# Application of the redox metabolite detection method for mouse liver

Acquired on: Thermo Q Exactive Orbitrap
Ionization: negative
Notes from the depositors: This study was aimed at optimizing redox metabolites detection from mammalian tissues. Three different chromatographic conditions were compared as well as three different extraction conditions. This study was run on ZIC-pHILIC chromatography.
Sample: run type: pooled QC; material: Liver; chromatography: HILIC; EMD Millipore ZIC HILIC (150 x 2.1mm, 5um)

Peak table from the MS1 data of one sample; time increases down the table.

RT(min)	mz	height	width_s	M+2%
16.80	154.948	1.2e5	154	-
16.80	397.965	3.1e4	18	-
16.82	96.977	6.3e4	15	-
16.82	350.976	5.4e4	22	-
16.84	259.985	2.9e4	21	-
16.85	115.076	2.9e5	24	-
16.85	306.985	9.8e4	26	-
16.85	313.931	3.4e4	34	-
16.85	198.990	2.6e4	23	-
16.87	94.993	2.4e5	97	-
16.87	140.966	5.9e4	338	-
16.89	395.969	2.1e5	27	-
16.89	416.947	4.9e4	27	-
16.90	396.960	1.3e5	27	-
16.95	93.019	2.9e4	15	-
17.05	176.028	6.5e4	12	-
17.10	257.982	3.0e4	12	-
17.10	227.072	3.0e4	3	-
17.10	238.889	2.7e4	17	-
17.10	93.019	2.6e4	8	-
17.13	121.030	2.7e5	63	-
17.13	162.961	1.4e5	50	-
17.15	124.007	2.6e4	6	-
17.18	135.971	3.0e5	12	-
17.20	94.993	2.7e5	23	-
17.20	96.970	6.9e4	104	-
17.25	220.147	3.3e4	10	-
17.28	173.082	3.1e4	72	-
17.28	257.982	3.0e4	5	-
17.30	96.977	5.3e4	6	-
17.35	94.993	2.4e5	6	-
17.35	74.994	4.5e4	167	-
17.38	406.903	7.7e4	172	-
17.38	153.092	2.5e4	21	-
17.40	100.986	1.8e5	20	-
17.40	96.978	5.7e4	32	-
17.40	234.945	3.7e4	6	-
17.40	93.019	3.3e4	20	-
17.40	195.051	3.0e4	24	-
17.43	314.886	8.7e4	152	-
17.43	256.891	4.4e4	20	-
17.53	135.971	3.3e5	12	-
17.55	129.019	9.7e4	208	-
17.55	336.868	3.8e4	57	-
17.60	93.019	3.1e4	11	-
17.60	160.910	2.9e4	27	-
17.60	329.925	2.8e4	77	-
17.65	158.909	3.3e4	20	-
17.68	122.033	2.8e4	122	-
17.73	135.971	3.2e5	8	-
17.73	156.908	7.4e4	48	-
17.73	159.066	2.9e4	51	-
17.75	395.969	1.0e5	6	-
17.75	396.961	5.2e4	5	-
17.78	332.897	3.1e4	56	-
17.78	169.124	2.7e4	63	-
17.85	328.925	1.6e5	210	-
17.85	93.019	2.8e4	14	-
17.85	410.836	2.7e4	3	-
17.90	153.997	2.2e5	6	-
17.90	306.985	1.4e5	3	-
17.90	115.004	9.5e4	6	-
17.90	124.007	8.3e4	5	-
17.90	257.982	7.3e4	3	-
17.90	195.051	5.9e4	5	-
17.90	145.014	5.0e4	9	-
17.90	364.992	4.6e4	5	-
17.90	239.140	3.7e4	78	-
17.90	295.885	3.1e4	2	-
17.90	416.947	3.0e4	3	-
17.95	162.960	1.2e5	8	-
17.98	121.030	2.5e5	23	-
17.98	93.019	2.8e4	9	-
17.98	105.936	2.5e4	71	-
18.01	254.919	1.4e5	183	-
18.03	116.080	2.7e4	32	-
18.08	250.948	2.0e5	180	-
18.08	155.072	2.6e4	63	-
18.11	135.971	3.4e5	8	-
18.11	168.961	3.9e4	83	-
18.16	115.077	2.9e5	35	-
18.16	172.970	1.3e5	189	-
18.16	154.960	1.0e5	219	-
18.23	94.993	3.2e5	63	-
18.28	96.978	5.8e4	33	-
18.28	232.937	3.3e4	6	-
18.33	135.971	3.6e5	30	-
18.33	306.986	6.2e4	6	-
18.33	124.007	4.6e4	6	-
18.33	416.948	4.0e4	6	-
18.33	257.982	3.8e4	6	-
18.33	364.991	3.3e4	3	-
18.33	182.010	2.7e4	92	-
18.36	105.936	3.4e4	18	-
18.38	100.986	1.9e5	65	-
18.48	503.055	2.8e4	6	-
18.51	176.028	3.6e4	8	-
18.53	135.030	1.8e5	178	-
18.53	109.041	3.8e4	42	-
18.61	276.901	3.5e4	36	-
